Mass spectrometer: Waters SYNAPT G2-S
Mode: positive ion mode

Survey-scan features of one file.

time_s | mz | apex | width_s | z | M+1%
60 | 140.071 | 1.1e3 | 5 | - | -
60 | 548.110 | 1.1e3 | 8 | - | -
60 | 325.974 | 1.0e3 | 3 | - | -
60 | 178.951 | 9.0e2 | 9 | - | -
60 | 224.054 | 5.1e2 | 7 | - | -
60 | 230.103 | 4.9e2 | 7 | - | -
60 | 200.932 | 4.8e2 | 9 | - | -
60 | 300.144 | 4.8e2 | 8 | - | -
61 | 244.155 | 2.7e3 | 5 | - | -
61 | 249.124 | 2.2e3 | 4 | - | -
61 | 104.071 | 2.2e3 | 3 | - | -
61 | 343.063 | 1.5e3 | 4 | - | -
61 | 210.076 | 1.3e3 | 4 | - | -
61 | 179.118 | 1.1e3 | 7 | - | -
61 | 250.074 | 1.1e3 | 5 | - | -
61 | 332.076 | 7.9e2 | 8 | - | -
61 | 121.065 | 6.5e2 | 3 | - | -
61 | 160.133 | 4.8e2 | 4 | - | -
61 | 268.996 | 3.7e2 | 5 | - | -
62 | 172.097 | 5.7e3 | 4 | - | -
62 | 130.087 | 5.7e3 | 5 | - | -
62 | 126.092 | 3.3e3 | 4 | - | -
62 | 223.144 | 3.1e3 | 4 | - | -
62 | 225.124 | 2.9e3 | 4 | - | -
62 | 154.086 | 2.7e3 | 4 | - | -
62 | 298.092 | 1.9e3 | 9 | - | -
62 | 413.106 | 1.1e3 | 7 | - | -
62 | 180.102 | 1.1e3 | 4 | - | -
62 | 206.102 | 9.7e2 | 5 | - | -
62 | 240.087 | 9.1e2 | 10 | - | -
62 | 314.068 | 6.9e2 | 8 | - | -
62 | 110.097 | 4.2e2 | 9 | - | -
62 | 290.089 | 3.8e2 | 8 | - | -
63 | 185.042 | 3.0e3 | 4 | - | -
63 | 146.060 | 2.2e3 | 5 | 1 | 11
63 | 311.124 | 2.1e3 | 3 | - | -
63 | 286.091 | 1.4e3 | 7 | - | -
63 | 170.092 | 1.3e3 | 3 | - | -
63 | 178.098 | 1.1e3 | 4 | - | -
63 | 107.049 | 8.4e2 | 6 | - | -
63 | 332.079 | 8.3e2 | 9 | - | -
63 | 298.975 | 8.0e2 | 6 | - | -
63 | 140.034 | 7.9e2 | 9 | - | -
63 | 182.997 | 5.4e2 | 6 | - | -
63 | 263.888 | 4.9e2 | 11 | - | -
63 | 151.039 | 4.6e2 | 6 | - | -
63 | 158.913 | 4.5e2 | 9 | - | -
64 | 150.055 | 5.5e3 | 5 | - | -
64 | 134.027 | 3.1e3 | 5 | - | -
64 | 287.074 | 2.6e3 | 5 | - | -
64 | 348.069 | 2.0e3 | 7 | - | -
64 | 176.038 | 1.6e3 | 5 | - | -
64 | 215.103 | 1.6e3 | 5 | - | -
64 | 249.873 | 7.3e2 | 14 | - | -
64 | 303.047 | 7.1e2 | 4 | - | -
64 | 206.118 | 6.0e2 | 7 | - | -
64 | 145.106 | 3.7e2 | 14 | - | -
65 | 190.017 | 3.9e3 | 4 | - | -
65 | 186.076 | 3.1e3 | 5 | - | -
65 | 346.055 | 2.8e3 | 5 | - | -
65 | 174.055 | 2.4e3 | 4 | - | -
65 | 144.066 | 2.0e3 | 6 | - | -
65 | 616.258 | 2.0e3 | 6 | - | -
65 | 202.107 | 5.8e2 | 6 | - | -
65 | 498.125 | 5.0e2 | 5 | - | -
65 | 339.115 | 4.5e2 | 4 | - | -
67 | 137.046 | 7.1e3 | 7 | - | -
67 | 110.061 | 3.3e3 | 6 | - | -
67 | 158.081 | 3.2e3 | 5 | - | -
67 | 108.045 | 3.1e3 | 6 | - | -
67 | 168.066 | 2.0e3 | 6 | - | -
67 | 132.102 | 2.0e3 | 5 | - | -
67 | 152.071 | 1.7e3 | 5 | - | -
67 | 422.196 | 1.2e3 | 4 | - | -
67 | 122.024 | 1.0e3 | 5 | - | -
67 | 259.129 | 3.8e2 | 9 | - | -
68 | 195.077 | 4.2e3 | 3 | - | -
68 | 303.112 | 4.0e3 | 5 | - | -
68 | 127.039 | 3.7e3 | 6 | - | -
68 | 261.098 | 3.4e3 | 6 | - | -
68 | 343.162 | 1.6e3 | 7 | - | -
68 | 127.124 | 9.9e2 | 4 | - | -
68 | 244.129 | 9.2e2 | 5 | - | -
68 | 143.034 | 4.4e2 | 6 | - | -
69 | 230.113 | 2.4e3 | 4 | - | -
69 | 100.076 | 2.0e3 | 12 | - | -
69 | 271.140 | 1.7e3 | 6 | - | -
69 | 143.082 | 1.1e3 | 4 | - | -
69 | 210.076 | 1.1e3 | 4 | - | -
69 | 125.072 | 8.4e2 | 6 | - | -
69 | 146.082 | 6.4e2 | 7 | - | -
69 | 304.083 | 5.6e2 | 6 | - | -
69 | 514.087 | 3.9e2 | 8 | - | -
70 | 233.113 | 4.8e3 | 4 | 1 | 14
70 | 145.050 | 4.0e3 | 7 | - | -
70 | 187.108 | 3.6e3 | 4 | - | -
70 | 126.055 | 2.0e3 | 7 | - | -
70 | 176.038 | 1.1e3 | 4 | - | -
70 | 255.096 | 1.1e3 | 5 | - | -
70 | 198.124 | 1.0e3 | 5 | - | -
70 | 164.035 | 9.4e2 | 8 | - | -
70 | 208.099 | 9.1e2 | 6 | - | -
70 | 382.074 | 7.5e2 | 3 | - | -
70 | 282.143 | 5.2e2 | 4 | - | -
70 | 118.087 | 5.0e2 | 5 | - | -
70 | 449.231 | 4.0e2 | 6 | - | -
70 | 196.954 | 4.0e2 | 13 | - | -
71 | 226.155 | 6.8e3 | 6 | - | -
71 | 199.108 | 5.6e3 | 4 | - | -
71 | 148.040 | 4.2e3 | 4 | - | -
71 | 209.129 | 3.9e3 | 4 | - | -
71 | 193.100 | 3.3e3 | 6 | - | -
71 | 359.037 | 3.0e3 | 3 | - | -
71 | 258.134 | 1.9e3 | 5 | 1 | 24
71 | 230.139 | 1.1e3 | 8 | - | -
71 | 167.032 | 9.1e2 | 4 | - | -
71 | 301.085 | 8.4e2 | 3 | - | -
71 | 139.087 | 6.1e2 | 7 | - | -
71 | 176.073 | 5.9e2 | 3 | - | -
71 | 412.085 | 5.6e2 | 4 | - | -
71 | 198.088 | 5.2e2 | 4 | - | -
71 | 136.922 | 3.9e2 | 10 | - | -
72 | 160.097 | 7.4e3 | 4 | - | -
72 | 157.098 | 6.1e3 | 4 | - | -
72 | 175.108 | 5.2e3 | 4 | - | -
72 | 182.080 | 2.9e3 | 4 | - | -
72 | 115.087 | 2.8e3 | 4 | - | -
72 | 215.139 | 2.1e3 | 4 | - | -
72 | 212.053 | 2.0e3 | 5 | - | -
72 | 158.118 | 1.5e3 | 9 | - | -
72 | 313.152 | 1.4e3 | 6 | - | -
72 | 171.114 | 1.3e3 | 6 | - | -
72 | 146.060 | 1.2e3 | 4 | - | -
72 | 382.149 | 1.2e3 | 5 | 1 | 31
72 | 129.103 | 1.2e3 | 5 | - | -
72 | 221.082 | 1.1e3 | 5 | - | -
72 | 242.113 | 1.0e3 | 5 | - | -
72 | 432.151 | 9.4e2 | 4 | - | -
72 | 302.067 | 8.5e2 | 5 | - | -
72 | 202.119 | 8.3e2 | 3 | - | -
72 | 176.129 | 4.7e2 | 4 | - | -
72 | 501.230 | 4.6e2 | 5 | - | -
72 | 288.100 | 4.6e2 | 5 | - | -
73 | 198.075 | 4.8e3 | 4 | - | -
73 | 147.046 | 2.5e3 | 6 | - | -
73 | 152.035 | 1.9e3 | 4 | - | -
73 | 347.156 | 1.6e3 | 4 | - | -
73 | 483.121 | 1.5e3 | 5 | - | -
73 | 137.060 | 1.4e3 | 6 | - | -
73 | 184.109 | 9.3e2 | 3 | - | -
73 | 346.113 | 7.7e2 | 8 | - | -
73 | 114.055 | 7.0e2 | 14 | - | -
73 | 495.097 | 6.1e2 | 5 | - | -
73 | 284.126 | 6.1e2 | 6 | - | -
73 | 253.084 | 4.2e2 | 5 | - | -
74 | 205.053 | 2.7e3 | 3 | - | -
74 | 222.079 | 2.7e3 | 4 | - | -
74 | 343.162 | 2.2e3 | 4 | - | -
74 | 218.103 | 1.9e3 | 4 | - | -
74 | 240.085 | 1.5e3 | 4 | - | -
74 | 191.082 | 9.3e2 | 3 | - | -
74 | 294.155 | 8.5e2 | 17 | - | -
74 | 278.067 | 5.1e2 | 19 | - | -
75 | 177.103 | 6.0e3 | 3 | - | -
75 | 221.092 | 5.6e3 | 3 | - | -
75 | 175.087 | 4.7e3 | 3 | - | -
75 | 265.086 | 4.2e3 | 4 | - | -
75 | 301.140 | 3.4e3 | 3 | - | -
75 | 230.114 | 2.8e3 | 4 | - | -
75 | 265.155 | 2.7e3 | 4 | 1 | 18
75 | 237.124 | 2.1e3 | 10 | - | -
75 | 159.065 | 1.6e3 | 3 | - | -
75 | 498.124 | 1.5e3 | 4 | - | -
75 | 171.076 | 1.2e3 | 3 | - | -
75 | 270.096 | 8.3e2 | 4 | - | -
75 | 170.094 | 7.4e2 | 5 | - | -
75 | 149.071 | 6.8e2 | 4 | - | -
75 | 235.071 | 4.9e2 | 6 | - | -
76 | 215.103 | 7.0e3 | 5 | - | -
76 | 128.071 | 6.8e3 | 4 | - | -
76 | 122.026 | 6.5e3 | 4 | - | -
76 | 240.036 | 5.4e3 | 3 | - | -
76 | 173.092 | 4.9e3 | 6 | - | -
76 | 127.087 | 4.8e3 | 4 | - | -
76 | 260.150 | 3.7e3 | 3 | - | -
76 | 503.079 | 2.7e3 | 4 | - | -
76 | 151.087 | 1.5e3 | 4 | - | -
76 | 242.154 | 1.2e3 | 7 | - | -
76 | 303.071 | 1.0e3 | 5 | - | -
76 | 133.050 | 7.8e2 | 5 | - | -
76 | 156.079 | 6.3e2 | 5 | - | -
76 | 339.093 | 6.2e2 | 6 | - | -
76 | 212.102 | 6.0e2 | 6 | - | -
76 | 119.017 | 5.8e2 | 8 | - | -
77 | 256.082 | 6.7e3 | 3 | - | -
77 | 333.112 | 4.8e3 | 4 | - | -
77 | 438.197 | 3.3e3 | 4 | 1 | 8
77 | 262.018 | 2.3e3 | 4 | - | -
77 | 456.207 | 1.8e3 | 5 | - | -
77 | 600.263 | 8.3e2 | 8 | - | -
